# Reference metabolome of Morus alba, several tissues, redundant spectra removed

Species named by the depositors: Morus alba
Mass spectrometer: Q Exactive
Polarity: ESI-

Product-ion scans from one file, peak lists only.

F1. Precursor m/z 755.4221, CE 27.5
m/z 209.1177 intensiteit 100
m/z 309.2072 intensiteit 36
m/z 197.1177 intensiteit 23
m/z 291.1967 intensiteit 16
m/z 227.1283 intensiteit 14
m/z 253.0928 intensiteit 12
m/z 135.0442 intensiteit 11
m/z 59.0125 intensiteit 9
m/z 299.0192 intensiteit 5
m/z 593.2328 intensiteit 5
m/z 101.0232 intensiteit 5
m/z 161.0599 intensiteit 5
m/z 83.0489 intensiteit 4
m/z 163.1122 intensiteit 4

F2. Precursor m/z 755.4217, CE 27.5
m/z 309.2070 intensiteit 100
m/z 183.1383 intensiteit 39
m/z 463.2186 intensiteit 30
m/z 291.1966 intensiteit 13
m/z 165.1276 intensiteit 8
m/z 59.0125 intensiteit 7
m/z 227.1284 intensiteit 7
m/z 310.2109 intensiteit 7
m/z 755.4215 intensiteit 7
m/z 737.4091 intensiteit 5
m/z 445.2036 intensiteit 4
m/z 78.9578 intensiteit 4
m/z 71.0126 intensiteit 4
m/z 101.0233 intensiteit 4

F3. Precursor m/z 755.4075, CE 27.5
m/z 651.3962 intensiteit 100
m/z 59.0125 intensiteit 98
m/z 669.4059 intensiteit 68
m/z 71.0126 intensiteit 65
m/z 101.0233 intensiteit 35
m/z 85.0283 intensiteit 27
m/z 113.0233 intensiteit 27
m/z 711.4171 intensiteit 23
m/z 89.0232 intensiteit 23
m/z 191.0553 intensiteit 18
m/z 73.0281 intensiteit 14
m/z 652.3999 intensiteit 12
m/z 670.4083 intensiteit 12
m/z 96.9590 intensiteit 11

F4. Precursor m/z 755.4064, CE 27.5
m/z 651.3964 intensiteit 100
m/z 59.0125 intensiteit 81
m/z 669.4069 intensiteit 59
m/z 71.0125 intensiteit 48
m/z 113.0232 intensiteit 26
m/z 101.0232 intensiteit 26
m/z 85.0282 intensiteit 25
m/z 652.3983 intensiteit 17
m/z 73.0282 intensiteit 16
m/z 711.4233 intensiteit 16
m/z 89.0233 intensiteit 15
m/z 191.0554 intensiteit 15
m/z 135.0440 intensiteit 11
m/z 507.3547 intensiteit 9

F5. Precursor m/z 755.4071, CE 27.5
m/z 651.3965 intensiteit 100
m/z 59.0125 intensiteit 84
m/z 71.0126 intensiteit 62
m/z 669.4067 intensiteit 62
m/z 300.0274 intensiteit 44
m/z 301.0347 intensiteit 41
m/z 271.0250 intensiteit 37
m/z 101.0232 intensiteit 32
m/z 89.0232 intensiteit 31
m/z 85.0282 intensiteit 27
m/z 113.0233 intensiteit 26
m/z 255.0296 intensiteit 21
m/z 191.0553 intensiteit 18
m/z 652.3985 intensiteit 16

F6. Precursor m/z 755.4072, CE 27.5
m/z 651.3957 intensiteit 100
m/z 59.0125 intensiteit 91
m/z 669.4064 intensiteit 64
m/z 71.0125 intensiteit 54
m/z 101.0232 intensiteit 29
m/z 113.0233 intensiteit 24
m/z 89.0232 intensiteit 24
m/z 711.4181 intensiteit 23
m/z 85.0283 intensiteit 23
m/z 652.3984 intensiteit 15
m/z 507.3533 intensiteit 12
m/z 73.0282 intensiteit 11
m/z 489.3453 intensiteit 10
m/z 670.4073 intensiteit 9

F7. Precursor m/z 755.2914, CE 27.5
m/z 755.2919 intensiteit 100
m/z 593.2383 intensiteit 94
m/z 301.0351 intensiteit 43
m/z 300.0274 intensiteit 35
m/z 271.0247 intensiteit 33
m/z 407.1133 intensiteit 32
m/z 121.0284 intensiteit 22
m/z 255.0295 intensiteit 20
m/z 257.0818 intensiteit 19
m/z 151.0027 intensiteit 17
m/z 594.2417 intensiteit 15
m/z 592.2299 intensiteit 12
m/z 443.2089 intensiteit 9
m/z 178.9973 intensiteit 9

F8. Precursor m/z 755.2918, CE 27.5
m/z 299.0197 intensiteit 100
m/z 271.0248 intensiteit 46
m/z 462.0804 intensiteit 38
m/z 183.1384 intensiteit 16
m/z 78.9578 intensiteit 15
m/z 300.0256 intensiteit 15
m/z 152.9949 intensiteit 9
m/z 78.9176 intensiteit 8
m/z 593.2366 intensiteit 6
m/z 309.2064 intensiteit 6
m/z 197.1181 intensiteit 5
m/z 463.0840 intensiteit 4
m/z 199.0400 intensiteit 4
m/z 59.0125 intensiteit 4

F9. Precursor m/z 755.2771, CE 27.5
m/z 315.0722 intensiteit 100
m/z 152.0106 intensiteit 75
m/z 108.0205 intensiteit 69
m/z 339.0719 intensiteit 53
m/z 383.0619 intensiteit 46
m/z 153.0185 intensiteit 33
m/z 177.0185 intensiteit 32
m/z 109.0285 intensiteit 28
m/z 401.0722 intensiteit 24
m/z 755.2752 intensiteit 8
m/z 316.0753 intensiteit 7
m/z 340.0762 intensiteit 5
m/z 85.0283 intensiteit 4
m/z 71.0126 intensiteit 4

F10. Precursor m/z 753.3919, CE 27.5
m/z 649.3803 intensiteit 100
m/z 59.0125 intensiteit 97
m/z 667.3900 intensiteit 70
m/z 71.0126 intensiteit 56
m/z 101.0231 intensiteit 33
m/z 113.0233 intensiteit 32
m/z 85.0283 intensiteit 27
m/z 650.3852 intensiteit 18
m/z 73.0282 intensiteit 18
m/z 89.0231 intensiteit 17
m/z 709.4033 intensiteit 16
m/z 88.9869 intensiteit 15
m/z 191.0552 intensiteit 14
m/z 505.3433 intensiteit 11

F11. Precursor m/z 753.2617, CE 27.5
m/z 177.0186 intensiteit 100
m/z 133.0285 intensiteit 10
m/z 59.0125 intensiteit 6
m/z 71.0126 intensiteit 5
m/z 105.0335 intensiteit 4
m/z 178.0220 intensiteit 4
m/z 191.0554 intensiteit 4
m/z 89.0232 intensiteit 3
m/z 135.0441 intensiteit 3
m/z 575.2335 intensiteit 3
m/z 101.0234 intensiteit 3
m/z 89.0385 intensiteit 2
m/z 109.0284 intensiteit 2

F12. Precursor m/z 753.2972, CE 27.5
m/z 191.0554 intensiteit 100
m/z 367.1033 intensiteit 30
m/z 93.0334 intensiteit 27
m/z 173.0448 intensiteit 12
m/z 134.0364 intensiteit 11
m/z 193.0497 intensiteit 6
m/z 59.0125 intensiteit 5
m/z 87.0076 intensiteit 5
m/z 85.0282 intensiteit 5
m/z 67.0178 intensiteit 4
m/z 111.0441 intensiteit 4
m/z 71.0126 intensiteit 4
m/z 192.0588 intensiteit 3
m/z 368.1068 intensiteit 2

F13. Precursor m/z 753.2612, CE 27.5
m/z 315.0723 intensiteit 100
m/z 152.0106 intensiteit 68
m/z 108.0205 intensiteit 64
m/z 339.0718 intensiteit 52
m/z 383.0620 intensiteit 46
m/z 153.0185 intensiteit 37
m/z 177.0186 intensiteit 35
m/z 109.0285 intensiteit 30
m/z 401.0722 intensiteit 27
m/z 135.0441 intensiteit 13
m/z 179.0346 intensiteit 9
m/z 191.0554 intensiteit 8
m/z 71.0125 intensiteit 7
m/z 753.2562 intensiteit 7

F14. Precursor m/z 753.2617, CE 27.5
m/z 315.0721 intensiteit 100
m/z 152.0106 intensiteit 74
m/z 108.0205 intensiteit 66
m/z 339.0719 intensiteit 52
m/z 383.0619 intensiteit 43
m/z 153.0185 intensiteit 35
m/z 177.0185 intensiteit 34
m/z 109.0285 intensiteit 30
m/z 401.0724 intensiteit 24
m/z 135.0442 intensiteit 11
m/z 753.2578 intensiteit 9
m/z 179.0344 intensiteit 8
m/z 59.0125 intensiteit 7
m/z 71.0126 intensiteit 6

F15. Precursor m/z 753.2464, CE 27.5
m/z 323.0982 intensiteit 100
m/z 71.0126 intensiteit 27
m/z 101.0233 intensiteit 19
m/z 113.0233 intensiteit 18
m/z 59.0125 intensiteit 17
m/z 85.0283 intensiteit 16
m/z 161.0447 intensiteit 15
m/z 89.0232 intensiteit 14
m/z 99.0439 intensiteit 11
m/z 99.0076 intensiteit 10
m/z 529.1927 intensiteit 9
m/z 119.0341 intensiteit 6
m/z 143.0339 intensiteit 5
m/z 179.0550 intensiteit 5

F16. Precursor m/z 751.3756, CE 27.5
m/z 397.1349 intensiteit 100
m/z 293.2122 intensiteit 85
m/z 59.0125 intensiteit 56
m/z 71.0125 intensiteit 43
m/z 415.1458 intensiteit 43
m/z 101.0232 intensiteit 33
m/z 89.0231 intensiteit 27
m/z 275.2018 intensiteit 18
m/z 235.1701 intensiteit 17
m/z 113.0234 intensiteit 15
m/z 235.0818 intensiteit 12
m/z 61.9870 intensiteit 10
m/z 125.0233 intensiteit 10
m/z 119.0337 intensiteit 9

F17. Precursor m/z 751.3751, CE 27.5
m/z 75.0075 intensiteit 100
m/z 397.1352 intensiteit 6
m/z 72.9918 intensiteit 4
m/z 277.2173 intensiteit 3

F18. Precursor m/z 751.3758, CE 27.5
m/z 397.1349 intensiteit 100
m/z 293.2122 intensiteit 95
m/z 59.0125 intensiteit 53
m/z 415.1457 intensiteit 45
m/z 71.0125 intensiteit 43
m/z 101.0233 intensiteit 30
m/z 89.0232 intensiteit 30
m/z 275.2016 intensiteit 19
m/z 96.9589 intensiteit 17
m/z 113.0232 intensiteit 16
m/z 235.0820 intensiteit 15
m/z 61.9869 intensiteit 14
m/z 171.1017 intensiteit 14
m/z 87.0076 intensiteit 11

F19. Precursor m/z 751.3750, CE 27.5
m/z 75.0075 intensiteit 100
m/z 397.1348 intensiteit 7
m/z 72.9918 intensiteit 4
m/z 277.2172 intensiteit 4
m/z 415.1466 intensiteit 2

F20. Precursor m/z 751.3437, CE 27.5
m/z 96.9589 intensiteit 100
m/z 78.9578 intensiteit 7
m/z 79.9560 intensiteit 3

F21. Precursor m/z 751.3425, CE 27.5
m/z 96.9589 intensiteit 100
m/z 78.9578 intensiteit 4
m/z 79.9561 intensiteit 3

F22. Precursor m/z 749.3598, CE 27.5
m/z 291.1964 intensiteit 100
m/z 397.1351 intensiteit 51
m/z 59.0125 intensiteit 44
m/z 415.1451 intensiteit 31
m/z 71.0125 intensiteit 26
m/z 165.1278 intensiteit 20
m/z 96.9589 intensiteit 19
m/z 101.0232 intensiteit 16
m/z 89.0233 intensiteit 13
m/z 191.0554 intensiteit 12
m/z 247.2063 intensiteit 10
m/z 292.2006 intensiteit 8
m/z 85.0282 intensiteit 8
m/z 113.0235 intensiteit 7

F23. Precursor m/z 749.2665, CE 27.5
m/z 135.0441 intensiteit 100
m/z 339.1599 intensiteit 66
m/z 217.1229 intensiteit 16
m/z 121.0284 intensiteit 16
m/z 109.0284 intensiteit 13
m/z 91.0541 intensiteit 13
m/z 340.1637 intensiteit 7
m/z 147.0441 intensiteit 6
m/z 705.2770 intensiteit 6
m/z 59.0125 intensiteit 4
m/z 71.0125 intensiteit 3
m/z 113.0233 intensiteit 3
m/z 93.0334 intensiteit 3
m/z 136.0476 intensiteit 3

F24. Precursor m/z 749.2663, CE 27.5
m/z 135.0442 intensiteit 100
m/z 339.1600 intensiteit 38
m/z 501.2132 intensiteit 21
m/z 217.1229 intensiteit 19
m/z 109.0284 intensiteit 12
m/z 121.0285 intensiteit 11
m/z 543.2239 intensiteit 11
m/z 91.0541 intensiteit 10
m/z 147.0444 intensiteit 5
m/z 483.2031 intensiteit 5
m/z 59.0126 intensiteit 4
m/z 159.0442 intensiteit 4
m/z 291.1968 intensiteit 4
m/z 136.0474 intensiteit 3

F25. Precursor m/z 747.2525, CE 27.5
m/z 59.0125 intensiteit 100
m/z 614.2021 intensiteit 66
m/z 747.2507 intensiteit 43
m/z 615.2046 intensiteit 13
m/z 526.1506 intensiteit 9
m/z 512.1298 intensiteit 8
m/z 646.1932 intensiteit 8
m/z 687.2318 intensiteit 6
m/z 473.1830 intensiteit 5
m/z 601.1842 intensiteit 3
m/z 455.1744 intensiteit 3
m/z 78.9578 intensiteit 3
m/z 527.1533 intensiteit 3
m/z 152.9947 intensiteit 3

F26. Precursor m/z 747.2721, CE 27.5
m/z 747.2713 intensiteit 100
m/z 152.0106 intensiteit 67
m/z 108.0205 intensiteit 64
m/z 109.0285 intensiteit 46
m/z 153.0185 intensiteit 37
m/z 59.0125 intensiteit 26
m/z 567.2070 intensiteit 15
m/z 71.0126 intensiteit 12
m/z 315.0719 intensiteit 10
m/z 357.0821 intensiteit 8
m/z 89.0230 intensiteit 7
m/z 101.0233 intensiteit 7
m/z 85.0281 intensiteit 6
m/z 209.1174 intensiteit 5

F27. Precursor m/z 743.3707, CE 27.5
m/z 88.9868 intensiteit 100
m/z 60.9918 intensiteit 18
m/z 89.0231 intensiteit 18
m/z 88.0029 intensiteit 4
m/z 87.0076 intensiteit 3

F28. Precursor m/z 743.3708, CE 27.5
m/z 88.9868 intensiteit 100
m/z 60.9918 intensiteit 18
m/z 89.0231 intensiteit 12
m/z 88.0027 intensiteit 3

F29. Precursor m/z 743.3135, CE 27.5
m/z 59.0125 intensiteit 100
m/z 269.1032 intensiteit 14
m/z 71.0125 intensiteit 9
m/z 101.0232 intensiteit 7
m/z 138.0189 intensiteit 6
m/z 225.1490 intensiteit 6
m/z 311.1127 intensiteit 5
m/z 161.0450 intensiteit 5
m/z 387.2037 intensiteit 5
m/z 73.0282 intensiteit 5
m/z 85.0283 intensiteit 4
m/z 113.0234 intensiteit 4

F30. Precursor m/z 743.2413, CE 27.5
m/z 743.2407 intensiteit 100
m/z 168.0056 intensiteit 76
m/z 125.0235 intensiteit 58
m/z 149.9950 intensiteit 36
m/z 59.0126 intensiteit 25
m/z 124.0156 intensiteit 24
m/z 71.0126 intensiteit 16
m/z 169.0132 intensiteit 15
m/z 123.0077 intensiteit 12
m/z 89.0234 intensiteit 9
m/z 101.0232 intensiteit 9
m/z 191.0547 intensiteit 9
m/z 85.0281 intensiteit 7
m/z 109.0283 intensiteit 7

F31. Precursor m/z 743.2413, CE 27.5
m/z 743.2407 intensiteit 100
m/z 168.0056 intensiteit 76
m/z 125.0235 intensiteit 58
m/z 149.9950 intensiteit 36
m/z 59.0126 intensiteit 25
m/z 124.0156 intensiteit 24
m/z 71.0126 intensiteit 16
m/z 169.0132 intensiteit 15
m/z 123.0077 intensiteit 12
m/z 89.0234 intensiteit 9
m/z 101.0232 intensiteit 9
m/z 191.0547 intensiteit 9
m/z 85.0281 intensiteit 7
m/z 109.0283 intensiteit 7

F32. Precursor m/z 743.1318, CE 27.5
m/z 477.0677 intensiteit 100
m/z 315.0148 intensiteit 74
m/z 151.0029 intensiteit 59
m/z 271.0249 intensiteit 57
m/z 287.0208 intensiteit 51
m/z 191.0553 intensiteit 50
m/z 178.9979 intensiteit 49
m/z 123.0078 intensiteit 41
m/z 299.0191 intensiteit 38
m/z 139.0024 intensiteit 32
m/z 109.0281 intensiteit 28
m/z 243.0299 intensiteit 28
m/z 699.1422 intensiteit 28
m/z 301.0355 intensiteit 24

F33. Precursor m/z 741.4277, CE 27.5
m/z 397.1348 intensiteit 100
m/z 283.2641 intensiteit 72
m/z 415.1457 intensiteit 32
m/z 71.0125 intensiteit 28
m/z 59.0125 intensiteit 28
m/z 89.0232 intensiteit 21
m/z 101.0231 intensiteit 21
m/z 235.0823 intensiteit 12
m/z 78.9578 intensiteit 11
m/z 113.0232 intensiteit 9
m/z 125.0233 intensiteit 9
m/z 284.2678 intensiteit 8
m/z 119.0339 intensiteit 8
m/z 87.0074 intensiteit 7

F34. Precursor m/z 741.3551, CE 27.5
m/z 167.0341 intensiteit 100
m/z 59.0125 intensiteit 89
m/z 152.0106 intensiteit 62
m/z 71.0126 intensiteit 60
m/z 637.3432 intensiteit 58
m/z 655.3539 intensiteit 48
m/z 101.0232 intensiteit 30
m/z 108.0205 intensiteit 29
m/z 89.0232 intensiteit 29
m/z 191.0555 intensiteit 28
m/z 85.0282 intensiteit 27
m/z 135.0443 intensiteit 22
m/z 493.3003 intensiteit 21
m/z 113.0232 intensiteit 20

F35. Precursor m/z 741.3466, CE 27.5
m/z 209.1178 intensiteit 100
m/z 96.9589 intensiteit 33
m/z 59.0126 intensiteit 27
m/z 191.0554 intensiteit 26
m/z 227.1283 intensiteit 23
m/z 71.0126 intensiteit 15
m/z 741.3449 intensiteit 13
m/z 101.0234 intensiteit 11
m/z 173.0449 intensiteit 10
m/z 78.9578 intensiteit 10
m/z 93.0335 intensiteit 9
m/z 253.0921 intensiteit 8
m/z 135.0444 intensiteit 8
m/z 73.0282 intensiteit 8

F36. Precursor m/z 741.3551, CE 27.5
m/z 167.0341 intensiteit 100
m/z 59.0125 intensiteit 89
m/z 152.0106 intensiteit 62
m/z 71.0126 intensiteit 60
m/z 637.3432 intensiteit 58
m/z 655.3539 intensiteit 48
m/z 101.0232 intensiteit 30
m/z 108.0205 intensiteit 29
m/z 89.0232 intensiteit 29
m/z 191.0555 intensiteit 28
m/z 85.0282 intensiteit 27
m/z 135.0443 intensiteit 22
m/z 493.3003 intensiteit 21
m/z 113.0232 intensiteit 20

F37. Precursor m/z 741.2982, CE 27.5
m/z 59.0125 intensiteit 100
m/z 71.0126 intensiteit 10
m/z 191.0554 intensiteit 6
m/z 89.0232 intensiteit 6
m/z 101.0232 intensiteit 5
m/z 113.0232 intensiteit 5
m/z 311.1142 intensiteit 5
m/z 429.1770 intensiteit 4
m/z 85.0285 intensiteit 3
m/z 93.0335 intensiteit 3
m/z 269.1045 intensiteit 3
m/z 161.0450 intensiteit 2
m/z 119.0343 intensiteit 2

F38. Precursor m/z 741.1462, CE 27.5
m/z 121.0284 intensiteit 100
m/z 165.0184 intensiteit 72
m/z 357.0614 intensiteit 11
m/z 209.1178 intensiteit 6
m/z 294.2161 intensiteit 4
m/z 293.2130 intensiteit 4
m/z 741.1469 intensiteit 4
m/z 181.0651 intensiteit 3
m/z 77.0383 intensiteit 3
m/z 210.1207 intensiteit 3
m/z 122.0316 intensiteit 3
m/z 61.9869 intensiteit 2
m/z 166.0218 intensiteit 2
m/z 313.0711 intensiteit 2

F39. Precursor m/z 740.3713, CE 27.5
m/z 61.9870 intensiteit 100

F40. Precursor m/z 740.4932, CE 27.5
m/z 61.9870 intensiteit 100
m/z 680.5051 intensiteit 14
m/z 679.5020 intensiteit 9
m/z 59.0125 intensiteit 6
m/z 167.0342 intensiteit 3
m/z 83.0490 intensiteit 2
m/z 123.0441 intensiteit 2
m/z 678.5015 intensiteit 2

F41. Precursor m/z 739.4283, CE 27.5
m/z 739.4272 intensiteit 100
m/z 277.2173 intensiteit 68
m/z 225.1127 intensiteit 42
m/z 96.9589 intensiteit 34
m/z 207.1022 intensiteit 24
m/z 171.1018 intensiteit 20
m/z 71.0125 intensiteit 20
m/z 243.1236 intensiteit 18
m/z 181.1226 intensiteit 18
m/z 99.0076 intensiteit 16
m/z 59.0125 intensiteit 15
m/z 163.1119 intensiteit 13
m/z 397.1360 intensiteit 13
m/z 281.2484 intensiteit 12

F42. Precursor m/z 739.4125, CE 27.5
m/z 635.4015 intensiteit 100
m/z 59.0125 intensiteit 74
m/z 653.4120 intensiteit 73
m/z 71.0126 intensiteit 46
m/z 101.0232 intensiteit 24
m/z 113.0234 intensiteit 22
m/z 695.4213 intensiteit 19
m/z 285.0400 intensiteit 19
m/z 85.0282 intensiteit 18
m/z 636.4040 intensiteit 16
m/z 73.0282 intensiteit 12
m/z 89.0231 intensiteit 11
m/z 654.4146 intensiteit 10
m/z 70.0239 intensiteit 9

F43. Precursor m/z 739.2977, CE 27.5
m/z 285.0405 intensiteit 100
m/z 255.0298 intensiteit 40
m/z 284.0326 intensiteit 38
m/z 739.2975 intensiteit 32
m/z 635.4012 intensiteit 28
m/z 59.0125 intensiteit 24
m/z 227.0346 intensiteit 23
m/z 653.4113 intensiteit 19
m/z 71.0126 intensiteit 14
m/z 229.0502 intensiteit 8
m/z 101.0233 intensiteit 7
m/z 85.0282 intensiteit 7
m/z 257.0456 intensiteit 6
m/z 113.0233 intensiteit 6

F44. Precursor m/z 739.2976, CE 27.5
m/z 577.2410 intensiteit 100
m/z 739.2972 intensiteit 91
m/z 285.0406 intensiteit 52
m/z 311.0567 intensiteit 31
m/z 578.2468 intensiteit 16
m/z 284.0328 intensiteit 15
m/z 255.0292 intensiteit 15
m/z 337.0719 intensiteit 12
m/z 227.0346 intensiteit 10
m/z 405.1713 intensiteit 6
m/z 267.0650 intensiteit 5
m/z 559.2529 intensiteit 5
m/z 389.1030 intensiteit 5
m/z 439.1391 intensiteit 5

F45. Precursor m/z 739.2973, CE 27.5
m/z 577.2438 intensiteit 100
m/z 739.2972 intensiteit 34
m/z 405.1340 intensiteit 20
m/z 578.2473 intensiteit 16
m/z 285.0403 intensiteit 13
m/z 335.0563 intensiteit 11
m/z 559.2330 intensiteit 11
m/z 567.1863 intensiteit 10
m/z 403.1181 intensiteit 7
m/z 404.1254 intensiteit 7
m/z 389.1031 intensiteit 7
m/z 284.0326 intensiteit 6
m/z 375.0846 intensiteit 5
m/z 59.0126 intensiteit 5

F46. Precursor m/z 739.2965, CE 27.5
m/z 283.0247 intensiteit 100
m/z 255.0297 intensiteit 39
m/z 284.0319 intensiteit 30
m/z 446.0855 intensiteit 28
m/z 577.2431 intensiteit 8
m/z 183.0444 intensiteit 4
m/z 739.2952 intensiteit 4
m/z 151.0030 intensiteit 4
m/z 211.0399 intensiteit 3
m/z 285.0377 intensiteit 3
m/z 227.0347 intensiteit 3
m/z 447.0894 intensiteit 3
m/z 256.0338 intensiteit 2
m/z 559.2379 intensiteit 2

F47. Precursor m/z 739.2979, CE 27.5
m/z 577.2414 intensiteit 100
m/z 739.2980 intensiteit 31
m/z 559.2307 intensiteit 18
m/z 578.2461 intensiteit 15
m/z 59.0126 intensiteit 10
m/z 96.9589 intensiteit 8
m/z 284.0330 intensiteit 8
m/z 403.1193 intensiteit 7
m/z 363.0872 intensiteit 6
m/z 285.0403 intensiteit 6
m/z 337.0723 intensiteit 5
m/z 405.1304 intensiteit 5
m/z 65.0019 intensiteit 5
m/z 619.2583 intensiteit 4

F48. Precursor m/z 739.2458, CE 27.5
m/z 59.0125 intensiteit 100
m/z 73.0282 intensiteit 44
m/z 101.0232 intensiteit 41
m/z 71.0126 intensiteit 34
m/z 113.0233 intensiteit 15
m/z 83.0126 intensiteit 12
m/z 161.0446 intensiteit 11
m/z 89.0232 intensiteit 9
m/z 149.0445 intensiteit 7
m/z 85.0282 intensiteit 5
m/z 191.0558 intensiteit 5
m/z 131.0340 intensiteit 4
m/z 119.0339 intensiteit 4
m/z 143.0341 intensiteit 4

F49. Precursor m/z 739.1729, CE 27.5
m/z 173.0447 intensiteit 100
m/z 191.0554 intensiteit 43
m/z 93.0333 intensiteit 32
m/z 137.0233 intensiteit 31
m/z 193.0140 intensiteit 20
m/z 149.0235 intensiteit 13
m/z 385.0770 intensiteit 12
m/z 179.0340 intensiteit 11
m/z 121.0282 intensiteit 9
m/z 135.0438 intensiteit 9
m/z 353.0866 intensiteit 8
m/z 72.9918 intensiteit 8
m/z 211.0242 intensiteit 8
m/z 139.0390 intensiteit 7

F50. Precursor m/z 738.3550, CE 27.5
m/z 61.9870 intensiteit 100

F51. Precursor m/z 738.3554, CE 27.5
m/z 61.9870 intensiteit 100

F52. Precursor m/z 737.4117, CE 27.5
m/z 737.4113 intensiteit 100
m/z 277.2171 intensiteit 63
m/z 197.1176 intensiteit 49
m/z 179.1070 intensiteit 8
m/z 59.0125 intensiteit 8
m/z 71.0125 intensiteit 6
m/z 69.0334 intensiteit 5
m/z 278.2204 intensiteit 5
m/z 161.0961 intensiteit 5
m/z 101.0232 intensiteit 4
m/z 253.0923 intensiteit 4
m/z 125.0960 intensiteit 3
m/z 151.1120 intensiteit 3
m/z 89.0232 intensiteit 3

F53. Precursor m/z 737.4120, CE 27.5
m/z 737.4113 intensiteit 100
m/z 197.1177 intensiteit 100
m/z 277.2173 intensiteit 28
m/z 59.0126 intensiteit 8
m/z 71.0124 intensiteit 6
m/z 179.1071 intensiteit 6
m/z 198.1212 intensiteit 5
m/z 161.0964 intensiteit 5
m/z 69.0335 intensiteit 4
m/z 101.0234 intensiteit 4
m/z 241.1077 intensiteit 3
m/z 89.0234 intensiteit 3
m/z 253.0925 intensiteit 3
m/z 477.1978 intensiteit 3

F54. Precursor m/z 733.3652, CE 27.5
m/z 397.1350 intensiteit 100
m/z 275.2015 intensiteit 66
m/z 59.0125 intensiteit 50
m/z 71.0125 intensiteit 39
m/z 89.0232 intensiteit 38
m/z 415.1453 intensiteit 33
m/z 101.0232 intensiteit 30
m/z 125.0237 intensiteit 18
m/z 113.0232 intensiteit 17
m/z 235.0814 intensiteit 13
m/z 349.1689 intensiteit 12
m/z 179.0551 intensiteit 9
m/z 87.0075 intensiteit 9
m/z 119.0338 intensiteit 9

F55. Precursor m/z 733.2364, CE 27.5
m/z 614.2020 intensiteit 100
m/z 152.9950 intensiteit 57
m/z 78.9577 intensiteit 46
m/z 615.2072 intensiteit 40
m/z 255.2323 intensiteit 29
m/z 512.1320 intensiteit 25
m/z 78.9175 intensiteit 18
m/z 511.1623 intensiteit 16
m/z 526.1476 intensiteit 16
m/z 527.1548 intensiteit 15
m/z 473.1823 intensiteit 15
m/z 150.9794 intensiteit 15
m/z 646.1925 intensiteit 13
m/z 455.1740 intensiteit 12

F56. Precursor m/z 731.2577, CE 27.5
m/z 59.0126 intensiteit 100
m/z 731.2557 intensiteit 59
m/z 671.2347 intensiteit 15
m/z 96.9591 intensiteit 14
m/z 71.0704 intensiteit 11
m/z 553.1722 intensiteit 9
m/z 539.1573 intensiteit 7
m/z 116.9276 intensiteit 6
m/z 599.2137 intensiteit 6
m/z 598.2042 intensiteit 6
m/z 99.9247 intensiteit 5
m/z 630.1971 intensiteit 5
m/z 672.2424 intensiteit 5
m/z 78.9577 intensiteit 5

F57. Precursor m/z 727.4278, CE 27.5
m/z 277.2170 intensiteit 100
m/z 171.1018 intensiteit 92
m/z 59.0125 intensiteit 21
m/z 278.2215 intensiteit 9
m/z 253.0918 intensiteit 7
m/z 172.1051 intensiteit 4
m/z 255.2322 intensiteit 3
m/z 235.0817 intensiteit 3
m/z 71.0127 intensiteit 2
m/z 78.9576 intensiteit 2

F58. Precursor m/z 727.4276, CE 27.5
m/z 171.1018 intensiteit 100
m/z 277.2173 intensiteit 45
m/z 59.0125 intensiteit 16
m/z 278.2202 intensiteit 5
m/z 253.0926 intensiteit 5
m/z 172.1055 intensiteit 4

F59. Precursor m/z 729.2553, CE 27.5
m/z 134.0365 intensiteit 100
m/z 193.0500 intensiteit 76
m/z 175.0393 intensiteit 59
m/z 160.0158 intensiteit 41
m/z 729.2556 intensiteit 33
m/z 178.0264 intensiteit 30
m/z 149.0600 intensiteit 21
m/z 357.1346 intensiteit 19
m/z 179.0341 intensiteit 18
m/z 135.0448 intensiteit 18
m/z 132.0207 intensiteit 14
m/z 133.0287 intensiteit 14
m/z 137.0235 intensiteit 13
m/z 503.1707 intensiteit 12

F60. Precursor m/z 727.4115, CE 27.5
m/z 397.1350 intensiteit 100
m/z 269.2486 intensiteit 71
m/z 59.0125 intensiteit 57
m/z 71.0125 intensiteit 32
m/z 415.1466 intensiteit 29
m/z 89.0232 intensiteit 28
m/z 101.0232 intensiteit 24
m/z 277.2177 intensiteit 23
m/z 171.1015 intensiteit 17
m/z 556.1934 intensiteit 14
m/z 113.0232 intensiteit 10
m/z 235.0815 intensiteit 10
m/z 270.2522 intensiteit 10
m/z 169.1227 intensiteit 9
